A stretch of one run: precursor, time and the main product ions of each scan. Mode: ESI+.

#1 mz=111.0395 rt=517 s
           Ion m/z  RelativeIntensity
           56.9656                  3
           72.9379                  4
           77.9995                  3
           87.0046                100
           88.0047                 15
           88.0238                  4
           89.0026                  5
           94.0610                 11
           96.0098                 36
           97.0100                 31
           98.0075                 14
          100.0118                  7
          106.0151                  5
          109.0844                 12

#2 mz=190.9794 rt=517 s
           Ion m/z  RelativeIntensity
          100.0248                  7
          105.9633                100
          107.9602                 51
          110.0090                  9
          121.9663                  4
          128.0193                 79
          129.0204                  8
          146.0298                 14
          149.0182                  6
          149.9528                 31
          151.0353                  4
          151.9497                 16
          167.9634                 20
          169.9602                 10

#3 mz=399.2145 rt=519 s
           Ion m/z  RelativeIntensity
           90.9771                  7
           95.0858                  2
          149.0188                  5
          173.0955                  2
          202.0965                  2
          204.1195                  2
          235.0022                  3
          310.7358                  2
          330.8967                  2
          381.2035                  4
          382.6988                  2
          399.2132                100

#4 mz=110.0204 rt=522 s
           Ion m/z  RelativeIntensity
           86.0070                  2
           87.0046                 65
           88.0048                  7
           88.0237                  2
           89.0026                  3
           93.0578                100
           94.0611                 13
           96.0097                 23
           97.0099                 16
           98.0079                  3
          100.0115                  3
          106.0151                  4
          108.0811                 74

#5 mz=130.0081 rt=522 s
           Ion m/z  RelativeIntensity
           77.9993                  4
           86.0069                  4
           87.0046                 86
           88.0048                 94
           88.0236                 18
           88.0762                  8
           96.0098                 19
           97.0099                100
          100.0110                  4
          106.0151                 10
          111.0204                  6
          113.9640                 30
          115.9643                 25
          116.9721                  4

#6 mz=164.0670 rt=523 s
           Ion m/z  RelativeIntensity
           82.0144                 13
          100.0247                100
          101.0255                 13
          102.0223                 13
          118.0351                 36
          119.0360                  6
          120.0325                  6
          121.9580                  9
          123.0405                  9
          123.9548                  6
          140.0297                  8
          141.0509                  3
          142.9670                 11
          162.0549                  5

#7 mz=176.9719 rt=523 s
           Ion m/z  RelativeIntensity
           58.0659                  3
           84.9603                  3
           88.0221                  4
           91.0547                  3
           97.0079                 10
          106.9922                 22
          115.0117                  7
          119.0494                  7
          125.0026                 51
          128.9509                  5
          136.0756                100
          137.0793                 10
          155.9749                  6
          158.0029                 17

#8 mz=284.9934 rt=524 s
           Ion m/z  RelativeIntensity
           62.9825                  8
           63.0004                 13
           69.0706                  5
           81.0705                  5
           90.9771                  5
           98.9847                 11
          109.1015                  5
          115.9645                 11
          124.9999                 10
          149.0184                100
          152.0566                 22
          160.9767                 10
          221.9303                  5
          222.9690                  5

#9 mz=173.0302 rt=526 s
           Ion m/z  RelativeIntensity
           89.9403                 11
           97.0080                 27
          107.9507                 17
          120.0238                 15
          122.0194                 34
          125.9611                 21
          127.9893                  9
          130.0080                 26
          130.9665                 43
          132.0036                 15
          148.0184                 36
          148.9770                100
          150.0141                 84
          171.1490                 10

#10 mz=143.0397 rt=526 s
           Ion m/z  RelativeIntensity
           56.9656                  8
           62.9298                  3
           70.0132                  5
           78.9976                  3
           79.0185                 59
           88.0237                100
           97.0081                  9
           97.0289                 13
          102.0134                  3
          103.9559                  2
          120.0238                 56
          121.9663                 23
          122.0194                 35

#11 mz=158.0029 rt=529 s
           Ion m/z  RelativeIntensity
           56.9656                 23
           72.0815                100
           74.9382                 13
           90.9771                 28
           97.0080                 20
          106.9922                 32
          115.9643                 62
          116.9615                  9
          117.9597                 31
          125.0026                 74
          126.1278                 20
          128.9509                 11
          133.9747                 20
          135.9700                 12

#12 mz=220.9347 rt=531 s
           Ion m/z  RelativeIntensity
           90.9771                 46
          111.9687                  5
          139.9238                  6
          139.9633                 10
          156.9743                  5
          157.9735                  9
          174.9849                100
          175.9846                  5
          176.9805                 35
          194.9911                 10
          198.0008                 53
          199.9965                 55
          203.1428                  6
          219.1742                 58

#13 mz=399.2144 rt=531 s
           Ion m/z  RelativeIntensity
           89.0605                  5
           90.9771                 11
          149.0185                  8
          194.9371                  5
          246.1935                  4
          399.2121                100

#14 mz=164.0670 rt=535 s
           Ion m/z  RelativeIntensity
           82.0144                 14
          100.0248                100
          101.0254                 13
          102.0223                 12
          118.0351                 39
          119.0361                  5
          120.0323                  5
          121.9580                  8
          123.0404                  9
          123.9548                  6
          140.0297                  7
          141.0508                  4
          142.9671                 10
          162.0548                  2

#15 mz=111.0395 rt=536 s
           Ion m/z  RelativeIntensity
           56.9656                  3
           72.9377                  4
           77.9993                  4
           86.0069                  3
           87.0046                100
           88.0047                 18
           88.0236                  4
           89.0025                  7
           94.0613                 13
           96.0097                 44
           97.0099                 30
           98.0076                 17
          100.0113                  7
          109.0845                 10

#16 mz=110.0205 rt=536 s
           Ion m/z  RelativeIntensity
           86.0069                  3
           87.0045                 55
           88.0046                  9
           93.0578                100
           94.0610                 12
           96.0097                 22
           97.0099                 16
           98.0073                  5
          100.0115                  4
          106.0152                  2
          108.0811                 76

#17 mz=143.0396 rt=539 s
           Ion m/z  RelativeIntensity
           56.9656                  8
           62.9299                  2
           70.0132                  5
           78.9976                  3
           79.0185                 56
           88.0237                100
           97.0081                  8
           97.0288                 13
          102.0132                  3
          120.0238                 51
          121.9663                 22
          122.0194                 35

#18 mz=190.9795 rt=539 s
           Ion m/z  RelativeIntensity
          100.0247                  8
          105.9633                100
          107.9602                 54
          110.0089                  9
          121.9664                  4
          128.0193                 84
          129.0204                 10
          146.0298                 15
          149.0192                  5
          149.9528                 31
          151.0351                  5
          151.9496                 16
          167.9634                 20
          169.9601                 10

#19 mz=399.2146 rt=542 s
           Ion m/z  RelativeIntensity
           59.9436                 22
           75.0589                 29
           90.9772                100
          129.0414                 29
          137.8254                 27
          149.0190                 67
          188.1204                 27
          205.8255                 28
          250.0942                 35

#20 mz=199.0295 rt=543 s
           Ion m/z  RelativeIntensity
           88.9689                 19
          106.9922                 40
          115.9643                 34
          116.9619                 18
          125.0026                 88
          128.9508                100
          134.9723                 17
          135.9453                 34
          146.9612                 56
          153.9558                 22
          158.0027                 50
          158.9612                 28
          174.9849                 16
          176.0133                 20

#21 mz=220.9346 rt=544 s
           Ion m/z  RelativeIntensity
           90.9771                 46
          111.9684                  9
          133.0372                  5
          139.9632                  6
          157.9742                  7
          174.9849                100
          175.9842                  7
          176.9807                 42
          194.9911                 10
          198.0010                 44
          199.9965                 54
          203.1431                  7
          205.1588                  5
          219.1742                 51

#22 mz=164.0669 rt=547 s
           Ion m/z  RelativeIntensity
           82.0143                 14
          100.0247                100
          101.0253                 13
          102.0222                 13
          118.0351                 39
          119.0361                  6
          120.0325                  5
          121.9580                 10
          123.0404                  9
          123.9548                  6
          139.9685                  2
          140.0297                  8
          141.0505                  4
          142.9670                 11

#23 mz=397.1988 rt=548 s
           Ion m/z  RelativeIntensity
           64.9781                  2
           71.0497                  3
           85.0291                  2
           90.9771                  4
           95.0865                  1
          149.0184                  3
          194.9352                  2
          220.9339                  2
          234.1226                  3
          235.0043                  1
          267.7830                  2
          353.1727                  6
          369.2012                  2
          397.1982                100

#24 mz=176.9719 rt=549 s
           Ion m/z  RelativeIntensity
           84.9603                  4
           88.0219                  4
           91.0547                  4
           97.0081                  8
          106.9922                 21
          115.0115                  7
          119.0494                  6
          125.0026                 44
          128.9510                  5
          136.0756                100
          137.0792                  8
          148.0186                  4
          155.9746                  7
          158.0029                 12

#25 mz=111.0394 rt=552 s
           Ion m/z  RelativeIntensity
           56.9655                  3
           72.9378                  5
           87.0045                100
           88.0048                 17
           89.0060                  3
           90.9482                  3
           94.0610                 14
           96.0097                 41
           97.0099                 30
           98.0077                 12
          100.0115                  8
          106.0150                  5
          109.0772                  3
          109.0842                 13

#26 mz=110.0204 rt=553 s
           Ion m/z  RelativeIntensity
           86.0068                  4
           87.0045                 62
           88.0047                 10
           93.0577                100
           94.0610                 11
           96.0097                 22
           97.0099                 16
           98.0075                  5
          100.0115                  3
          106.0150                  3
          108.0811                 77

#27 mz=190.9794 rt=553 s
           Ion m/z  RelativeIntensity
          100.0247                  7
          105.9633                100
          107.9601                 48
          110.0089                 10
          121.9663                  4
          128.0193                 83
          129.0204                  9
          146.0297                 15
          149.0181                  5
          149.9528                 28
          151.0353                  5
          151.9496                 15
          167.9634                 19
          169.9601                 10

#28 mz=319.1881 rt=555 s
           Ion m/z  RelativeIntensity
           80.9485                 13
           84.9604                 15
           90.9771                 17
          149.0182                100
          184.8886                 12
          207.0089                 10
          207.0985                 42
          212.9048                 19
          228.9095                 10
          230.9156                 21
          256.8936                 15
          274.9049                 14
          301.1755                 14
          319.1869                 34

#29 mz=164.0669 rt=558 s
           Ion m/z  RelativeIntensity
           82.0143                 13
          100.0247                100
          101.0254                 13
          102.0223                 12
          118.0351                 44
          119.0360                  6
          120.0325                  6
          121.9580                  9
          123.0404                 10
          123.9549                  6
          139.9683                  3
          140.0297                  9
          141.0507                  5
          142.9670                 12

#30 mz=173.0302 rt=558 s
           Ion m/z  RelativeIntensity
           89.0714                  8
           89.9403                 11
           97.0080                 28
          107.9506                 19
          120.0238                 15
          122.0194                 41
          125.9611                 20
          130.0079                 28
          130.9664                 49
          132.0035                 20
          148.0184                 39
          148.9770                100
          150.0141                 95
          171.1489                  9

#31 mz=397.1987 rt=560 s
           Ion m/z  RelativeIntensity
           64.9786                  3
           90.9772                 11
           95.0860                  3
          220.9354                  7
          234.1211                  4
          242.8892                  4
          330.8922                  4
          397.1982                100

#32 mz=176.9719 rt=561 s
           Ion m/z  RelativeIntensity
           58.0659                  3
           84.9602                  4
           88.0220                  6
           91.0546                  4
           97.0080                  8
          106.9923                 18
          115.0116                  9
          119.0492                  8
          125.0026                 43
          136.0756                100
          137.0791                  9
          149.0235                  5
          155.9747                  8
          158.0030                 13

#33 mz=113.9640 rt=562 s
           Ion m/z  RelativeIntensity
           62.0245                  3
           71.0298                100
           72.0285                 13
           80.0350                 55
           81.0336                  8
           83.0384                  3
           91.0016                 31
           92.0000                 19
           92.9994                  9
           98.0076                  2
          100.0067                  4
          100.0247                  5
          101.0051                  3

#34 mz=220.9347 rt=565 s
           Ion m/z  RelativeIntensity
           90.9772                 51
          111.9688                  8
          139.9629                  9
          149.0237                  6
          157.9733                 11
          158.9723                  6
          174.9849                100
          175.9853                  6
          176.9807                 40
          194.9911                 14
          198.0010                 53
          199.9966                 63
          203.1421                  9
          219.1740                 61

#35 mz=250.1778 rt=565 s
           Ion m/z  RelativeIntensity
           84.9603                 34
          124.9523                 76
          125.9864                 16
          134.0325                100
          136.0617                 87
          142.9627                 43
          143.9968                 23
          168.9785                 21
          184.9700                 13
          203.9383                 47
          208.9435                 26
          226.9543                 64
          227.9456                 14
          250.1778                 46

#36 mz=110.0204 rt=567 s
           Ion m/z  RelativeIntensity
           86.0070                  4
           87.0046                 58
           88.0047                 10
           93.0578                100
           94.0610                 14
           96.0097                 22
           97.0100                 15
           98.0077                  4
          100.0117                  5
          106.0154                  2
          108.0811                 80

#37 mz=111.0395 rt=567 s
           Ion m/z  RelativeIntensity
           56.9657                  3
           72.9378                  4
           77.9991                  3
           86.0068                  3
           87.0046                100
           88.0048                 18
           89.0020                  8
           94.0610                 13
           96.0098                 39
           97.0099                 29
           98.0075                 14
          100.0115                  7
          106.0149                  8
          109.0844                 12

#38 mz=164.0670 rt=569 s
           Ion m/z  RelativeIntensity
           82.0143                 13
          100.0247                100
          101.0254                 13
          102.0223                 12
          118.0351                 46
          119.0359                  7
          120.0323                  5
          121.9579                  9
          123.0404                  9
          123.9550                  6
          140.0297                  8
          141.0509                  5
          142.9669                 12

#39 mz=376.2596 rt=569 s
           Ion m/z  RelativeIntensity
           57.0706                  4
           90.9773                 17
          149.0187                  2
          180.2033                  2
          204.0861                  2
          292.2027                  2
          293.1857                  5
          302.1852                 11
          303.1889                  2
          376.2590                100

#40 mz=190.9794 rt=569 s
           Ion m/z  RelativeIntensity
          100.0247                  7
          105.9633                100
          107.9601                 46
          110.0089                 10
          121.9662                  3
          128.0193                 80
          129.0203                  9
          146.0297                 15
          149.0204                  4
          149.9527                 28
          151.0352                  4
          151.9496                 16
          167.9633                 19
          169.9601                 10

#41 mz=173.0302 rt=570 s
           Ion m/z  RelativeIntensity
           89.9403                 11
           97.0080                 25
          107.9507                 17
          120.0238                 12
          122.0194                 42
          125.9611                 19
          127.9892                  9
          130.0080                 22
          130.9664                 55
          132.0035                 22
          148.0184                 35
          148.9770                100
          150.0141                 94
          171.1490                 10

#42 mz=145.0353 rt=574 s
           Ion m/z  RelativeIntensity
           56.9656                 12
           62.9299                  8
           72.0815                  7
           79.0185                 59
           88.0237                100
           90.0202                  6
           97.0080                 15
           97.0288                 17
          111.9948                  5
          120.0238                 49
          121.9663                 62
          122.0194                 99
          123.9645                 25
          124.0150                  9

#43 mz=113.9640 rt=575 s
           Ion m/z  RelativeIntensity
           62.0244                  2
           71.0298                100
           72.0285                 14
           80.0350                 56
           81.0336                  8
           83.0386                  4
           91.0016                 33
           92.0000                 19
           92.9994                  8
           98.0076                  2
          100.0068                  5
          100.0247                  5
          101.0051                  3

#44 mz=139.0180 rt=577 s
           Ion m/z  RelativeIntensity
           56.9656                100
           74.0972                  4
           81.0706                 14
           82.0741                  3
           95.0860                 12
           97.9916                  8
           99.0811                  3
          100.0249                  5
          113.9636                  2
          116.9722                 12
          137.0794                  5
          137.1330                  4

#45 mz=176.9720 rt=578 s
           Ion m/z  RelativeIntensity
           88.0221                  7
           91.0547                  4
           97.0079                  6
          106.9923                 15
          115.0117                  5
          119.0493                  7
          125.0027                 45
          128.9512                  3
          133.0222                  3
          136.0757                100
          137.0793                  9
          149.0236                  4
          155.9746                  8
          158.0028                 12

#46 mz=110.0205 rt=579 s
           Ion m/z  RelativeIntensity
           86.0070                  2
           87.0046                 62
           88.0047                  8
           89.0019                  2
           93.0578                100
           94.0611                 14
           96.0097                 23
           97.0100                 16
           98.0076                  5
          100.0117                  4
          106.0151                  3
          108.0811                 72

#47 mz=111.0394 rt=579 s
           Ion m/z  RelativeIntensity
           56.9656                  3
           72.9379                  5
           87.0046                100
           88.0047                 18
           89.0019                 10
           93.0575                  3
           94.0611                 12
           96.0097                 38
           97.0099                 29
           98.0076                 10
          100.0113                  7
          106.0152                  5
          107.0128                  3
          109.0843                 12

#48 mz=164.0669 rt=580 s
           Ion m/z  RelativeIntensity
           82.0144                 14
          100.0247                100
          101.0255                 13
          102.0223                 12
          118.0351                 37
          119.0359                  5
          120.0326                  5
          121.9580                  9
          123.0404                 10
          123.9548                  7
          139.9684                  2
          140.0298                  9
          141.0511                  5
          142.9670                 12

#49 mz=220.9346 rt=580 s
           Ion m/z  RelativeIntensity
           90.9772                 44
          111.9686                  8
          139.9238                  7
          139.9626                  8
          157.9737                  8
          158.9716                  5
          174.9849                100
          175.9845                  5
          176.9807                 41
          194.9908                  9
          198.0008                 46
          199.9965                 61
          203.1427                  9
          219.1743                 70

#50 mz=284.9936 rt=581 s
           Ion m/z  RelativeIntensity
           62.9826                  8
           81.0705                  5
           83.0863                  5
           90.9772                  7
           95.0862                  9
          109.1019                  8
          115.9644                 10
          117.9598                  4
          120.0807                  4
          125.0002                  5
          149.0185                100
          150.0220                  4
          152.0564                 25
          221.9311                  5

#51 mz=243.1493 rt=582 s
           Ion m/z  RelativeIntensity
           90.9481                  9
          113.9639                 24
          131.9743                 12
          135.9455                 11
          141.9586                 77
          146.9613                  6
          151.9763                  6
          159.9691                100
          161.9607                 15
          179.9710                 10
          182.9858                  7
          185.9846                  8
          214.1102                  8
          243.1491                 70

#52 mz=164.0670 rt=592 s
           Ion m/z  RelativeIntensity
           82.0144                 11
          100.0248                100
          101.0255                 14
          102.0223                 15
          118.0351                 46
          119.0359                  7
          120.0325                  6
          121.9580                  9
          123.0404                  8
          123.9549                  6
          140.0297                 10
          141.0508                  5
          142.9669                 12

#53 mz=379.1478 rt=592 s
           Ion m/z  RelativeIntensity
           90.9778                 14
          162.0985                  6
          184.8894                 14
          223.0942                  7
          303.1897                 10
          315.8854                 20
          377.2639                 34
          379.1468                100

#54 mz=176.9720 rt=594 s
           Ion m/z  RelativeIntensity
           58.0660                  4
           88.0221                  4
           91.0548                  4
           95.0496                  3
           97.0080                  6
          106.9922                 15
          115.0120                  5
          119.0495                  7
          125.0027                 34
          128.9510                  3
          136.0757                100
          137.0793                  9
          155.9748                  9
          158.0028                 10

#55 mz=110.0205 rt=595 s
           Ion m/z  RelativeIntensity
           87.0046                 62
           88.0046                 10
           89.0024                  4
           93.0578                100
           94.0612                 12
           96.0097                 23
           97.0099                 15
           98.0076                  4
          100.0114                  4
          106.0148                  3
          107.0129                  2
          108.0811                 73

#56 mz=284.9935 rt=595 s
           Ion m/z  RelativeIntensity
           57.0707                  5
           62.9825                  6
           69.0707                  6
           90.9773                  6
           95.0860                  5
           97.1015                  5
          115.9645                 11
          117.9597                  5
          125.0005                  4
          149.0186                100
          150.0214                  4
          152.0566                 27
          221.9305                  5
          234.8982                  6

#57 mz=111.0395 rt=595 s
           Ion m/z  RelativeIntensity
           72.0815                  3
           72.9379                  4
           77.9993                  3
           87.0046                100
           88.0047                 16
           89.0024                  5
           94.0611                 12
           96.0098                 29
           97.0100                 29
           98.0076                 10
          100.0115                  6
          106.0151                  5
          107.0131                  3
          109.0847                 12

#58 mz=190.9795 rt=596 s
           Ion m/z  RelativeIntensity
          100.0247                  9
          105.9633                100
          107.9602                 51
          110.0089                 11
          121.9663                  4
          128.0194                 94
          129.0204                 10
          146.0298                 18
          149.0184                  6
          149.9528                 31
          151.0352                  6
          151.9496                 16
          167.9634                 21
          169.9602                 10

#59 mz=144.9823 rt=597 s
           Ion m/z  RelativeIntensity
           56.9657                 11
           62.9299                  6
           70.0132                  5
           79.0185                 61
           88.0237                100
           90.0201                  4
           97.0080                 10
           97.0289                 14
          103.9560                  4
          120.0238                 32
          121.9663                 40
          122.0194                 64
          123.9645                 16
          124.0151                  6

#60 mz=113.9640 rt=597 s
           Ion m/z  RelativeIntensity
           62.0244                  2
           71.0298                100
           72.0285                 14
           80.0350                 57
           81.0337                  8
           83.0384                  3
           89.0402                  2
           91.0016                 29
           92.0000                 20
           92.9994                  8
          100.0068                  5
          100.0247                  5
          101.0052                  3

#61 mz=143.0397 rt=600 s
           Ion m/z  RelativeIntensity
           56.9656                  8
           62.9299                  3
           70.0133                  5
           78.9977                  2
           79.0185                 63
           88.0237                100
           90.0202                  2
           97.0081                  8
           97.0288                 14
          102.0134                  3
          103.9557                  2
          120.0238                 43
          121.9663                 22
          122.0194                 34

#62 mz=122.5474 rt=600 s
           Ion m/z  RelativeIntensity
           56.9657                 34
           70.0132                  6
           79.0185                 73
           88.0237                100
           90.0201                  2
           97.0289                 11

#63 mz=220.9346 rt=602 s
           Ion m/z  RelativeIntensity
           90.9772                 50
          111.9686                 11
          139.9239                  7
          139.9630                 11
          157.9736                 12
          158.9720                  5
          174.9849                100
          176.9804                 46
          194.9918                  9
          198.0008                 46
          199.9965                 67
          203.1429                  9
          205.1592                  6
          219.1738                 65

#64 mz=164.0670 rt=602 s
           Ion m/z  RelativeIntensity
           82.0143                 13
          100.0247                100
          101.0254                 15
          102.0223                 13
          118.0351                 43
          119.0359                  7
          120.0325                  5
          121.9580                  9
          123.0404                  9
          123.9548                  7
          140.0297                  8
          141.0507                  4
          142.9670                 11

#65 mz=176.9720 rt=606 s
           Ion m/z  RelativeIntensity
           88.0221                  4
           91.0548                  4
           97.0083                  4
          106.9923                 14
          115.0116                  7
          119.0495                  5
          125.0026                 32
          131.0855                  5
          136.0757                100
          137.0792                  9
          149.0233                  4
          155.9748                  8
          158.0027                  9
          159.1166                  9

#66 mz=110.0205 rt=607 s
           Ion m/z  RelativeIntensity
           86.0068                  3
           87.0046                 51
           88.0047                 12
           89.0025                  3
           93.0578                100
           94.0610                 10
           96.0097                 25
           97.0099                 19
           98.0075                  4
          100.0117                  4
          106.0152                  4
          108.0811                 78

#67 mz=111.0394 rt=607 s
           Ion m/z  RelativeIntensity
           56.9655                  3
           77.9992                  3
           87.0046                100
           88.0047                 20
           88.0237                  3
           89.0022                  4
           90.9481                  3
           94.0611                 10
           96.0097                 38
           97.0099                 35
           98.0074                 10
          100.0116                  7
          106.0154                  5
          109.0844                  9

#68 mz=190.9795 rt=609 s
           Ion m/z  RelativeIntensity
          100.0248                  8
          105.9633                100
          107.9602                 50
          110.0089                 11
          121.9664                  3
          128.0193                 91
          129.0204                 10
          146.0298                 16
          149.0181                  4
          149.9528                 28
          151.0352                  6
          151.9496                 17
          167.9634                 20
          169.9602                 11

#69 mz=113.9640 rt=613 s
           Ion m/z  RelativeIntensity
           62.0244                  2
           71.0298                100
           72.0286                 15
           80.0350                 59
           81.0337                  8
           83.0384                  4
           89.0402                  2
           91.0016                 38
           92.0000                 23
           92.9995                  9
          100.0068                  6
          100.0247                  5
          101.0053                  3

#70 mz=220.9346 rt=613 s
           Ion m/z  RelativeIntensity
           90.9772                 47
          111.9685                 11
          133.0368                  6
          139.9627                 11
          157.9733                 14
          158.9716                  7
          174.9848                100
          175.9839                  7
          176.9806                 50
          194.9919                 13
          198.0009                 41
          199.9963                 67
          203.1429                 10
          219.1738                 69

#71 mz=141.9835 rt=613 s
           Ion m/z  RelativeIntensity
           56.9657                  8
           70.0132                  5
           79.0185                 61
           88.0237                100
           97.0081                  5
           97.0289                 14
          102.0133                  2
          120.0238                 38

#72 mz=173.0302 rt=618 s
           Ion m/z  RelativeIntensity
           89.9403                 10
           97.0080                 24
          107.9507                 17
          120.0237                 13
          122.0194                 42
          125.9611                 18
          127.9891                  7
          130.0080                 23
          130.9664                 47
          132.0036                 21
          148.0184                 29
          148.9771                 84
          150.0141                100
          171.1490                 11

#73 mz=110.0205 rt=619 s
           Ion m/z  RelativeIntensity
           72.9378                  2
           86.0069                  3
           87.0046                 63
           88.0049                 10
           93.0578                100
           94.0611                 12
           96.0098                 24
           97.0100                 19
           98.0077                  4
          100.0115                  5
          105.0152                  2
          106.0151                  3
          108.0811                 82

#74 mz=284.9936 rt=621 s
           Ion m/z  RelativeIntensity
           57.0707                  6
           62.9825                 10
           63.0003                  4
           89.0601                  5
           90.9772                  4
           95.0863                  4
          115.9642                 17
          117.9601                  4
          149.0186                100
          150.0223                  5
          152.0567                 28
          221.9311                  6
          236.9610                  4
          238.9530                  5

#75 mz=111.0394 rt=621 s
           Ion m/z  RelativeIntensity
           56.9657                  3
           60.0453                  3
           72.9378                  3
           87.0046                100
           88.0048                 18
           89.0026                  7
           93.0578                  2
           94.0612                  9
           96.0098                 36
           97.0099                 27
           98.0076                 12
          100.0115                  8
          106.0154                  5
          109.0845                 11

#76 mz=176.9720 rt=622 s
           Ion m/z  RelativeIntensity
           58.0660                  4
           84.9603                  3
           88.0221                  4
           97.0081                  4
          106.9924                 10
          115.0116                  6
          119.0496                  7
          125.0026                 28
          128.9509                  3
          136.0757                100
          137.0793                  9
          149.0235                  3
          155.9746                  6
          158.0026                  9

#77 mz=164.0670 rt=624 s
           Ion m/z  RelativeIntensity
           82.0144                 12
          100.0248                100
          101.0255                 12
          102.0223                 13
          118.0351                 46
          119.0360                  6
          120.0324                  5
          121.9580                 10
          123.0405                  9
          123.9549                  7
          124.0408                  2
          140.0297                  9
          141.0509                  6
          142.9670                 13

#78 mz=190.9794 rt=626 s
           Ion m/z  RelativeIntensity
          100.0248                  8
          105.0035                  4
          105.9633                 99
          107.9601                 49
          110.0089                 11
          128.0193                100
          129.0203                 11
          146.0297                 17
          149.0197                  5
          149.9528                 28
          151.0354                  6
          151.9496                 15
          167.9634                 19
          169.9601                 10

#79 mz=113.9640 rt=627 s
           Ion m/z  RelativeIntensity
           62.0244                  2
           71.0298                100
           72.0285                 13
           80.0350                 59
           81.0336                  8
           83.0384                  3
           89.0401                  3
           91.0016                 33
           92.0000                 19
           92.9994                  8
           98.0074                  2
          100.0067                  5
          100.0247                  5
          101.0053                  3

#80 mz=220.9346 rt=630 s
           Ion m/z  RelativeIntensity
           90.9771                 58
          111.9684                 10
          139.9237                 10
          139.9624                 12
          140.9610                  8
          149.0234                 15
          157.9735                 16
          158.9716                  9
          174.9849                100
          176.9805                 46
          194.9908                 13
          198.0008                 50
          199.9963                 70
          219.1742                 76

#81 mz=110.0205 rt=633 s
           Ion m/z  RelativeIntensity
           72.9377                  2
           86.0069                  2
           87.0046                 56
           88.0046                  9
           89.0019                  2
           93.0578                100
           94.0611                 12
           96.0098                 23
           97.0099                 17
           98.0074                  5
          100.0114                  5
          106.0152                  2
          108.0811                 79

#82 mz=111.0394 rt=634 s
           Ion m/z  RelativeIntensity
           72.0815                  3
           72.9377                  5
           86.0069                  4
           87.0046                100
           88.0047                 19
           89.0016                  7
           93.0579                  4
           94.0610                 13
           96.0098                 37
           97.0099                 33
           98.0075                 13
          100.0116                  9
          106.0153                  5
          109.0843                 10

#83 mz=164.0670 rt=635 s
           Ion m/z  RelativeIntensity
           82.0144                 11
          100.0248                100
          101.0254                 13
          102.0223                 13
          118.0351                 44
          119.0359                  6
          120.0325                  5
          121.9580                 10
          123.0404                 10
          123.9549                  6
          140.0299                  9
          141.0509                  6
          142.0257                  2
          142.9669                 14

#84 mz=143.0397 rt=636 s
           Ion m/z  RelativeIntensity
           56.9657                 10
           62.9299                  2
           70.0132                  6
           79.0185                 62
           88.0237                100
           90.0202                  2
           97.0081                  6
           97.0289                 14
          120.0238                 27
          121.9663                 19
          122.0194                 29

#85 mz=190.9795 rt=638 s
           Ion m/z  RelativeIntensity
          100.0248                  9
          105.0036                  4
          105.9633                 94
          107.9602                 48
          110.0090                 10
          128.0194                100
          129.0203                 11
          146.0298                 20
          149.0237                  8
          149.9528                 30
          151.0354                  7
          151.9497                 15
          167.9634                 19
          169.9601                 10

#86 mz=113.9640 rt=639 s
           Ion m/z  RelativeIntensity
           62.0245                  2
           71.0298                100
           72.0286                 16
           80.0350                 56
           81.0336                  9
           83.0385                  4
           89.0402                  3
           91.0016                 34
           92.0001                 19
           92.9994                  9
           98.0076                  2
          100.0068                  6
          100.0248                  5
          101.0053                  4

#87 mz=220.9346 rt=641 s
           Ion m/z  RelativeIntensity
           90.9771                 56
           97.9917                  8
          111.9687                 10
          139.9634                  8
          149.0234                 44
          157.9733                 11
          158.9722                  9
          174.9849                100
          176.9807                 48
          194.9914                 10
          198.0008                 44
          199.9965                 71
          203.1436                  8
          219.1742                 73

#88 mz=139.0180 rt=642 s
           Ion m/z  RelativeIntensity
           56.9657                100
           74.0971                  6
           81.0705                 20
           95.0859                 12
           96.0894                  3
           97.9918                 10
           98.9854                  2
           99.0811                  3
          100.0246                  4
          116.9719                 14
          137.0792                  4

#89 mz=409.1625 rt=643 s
           Ion m/z  RelativeIntensity
           52.9407                  1
           57.9676                  1
           90.9771                 16
          149.0184                  5
          232.9294                  2
          250.9398                  2
          293.1936                  1
          376.9363                  2
          409.1617                100

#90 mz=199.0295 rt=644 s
           Ion m/z  RelativeIntensity
          106.9923                 39
          115.9643                 55
          116.9620                 24
          117.9597                 29
          125.0026                 85
          128.9509                100
          133.9749                 19
          134.9724                 21
          135.9453                 40
          146.9613                 59
          153.9560                 23
          158.0027                 46
          158.9613                 32
          176.0133                 19

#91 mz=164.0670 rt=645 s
           Ion m/z  RelativeIntensity
           82.0144                 13
          100.0247                100
          101.0254                 15
          102.0223                 12
          118.0351                 46
          119.0360                  6
          120.0325                  6
          121.9580                  9
          123.0404                  8
          123.9549                  7
          139.9684                  3
          140.0296                  9
          141.0508                  6
          142.9670                 14

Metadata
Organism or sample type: Streptomyces nojiriensis
MS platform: Q Exactive HF
Study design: Test upload of LC-MS data from Streptomyces nojiriensis, strain JCM3382, with three runs that appear to be replicates.
This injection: strain: JCM3382
Dataset: Test upload 20210730 test Data set
Keywords: none
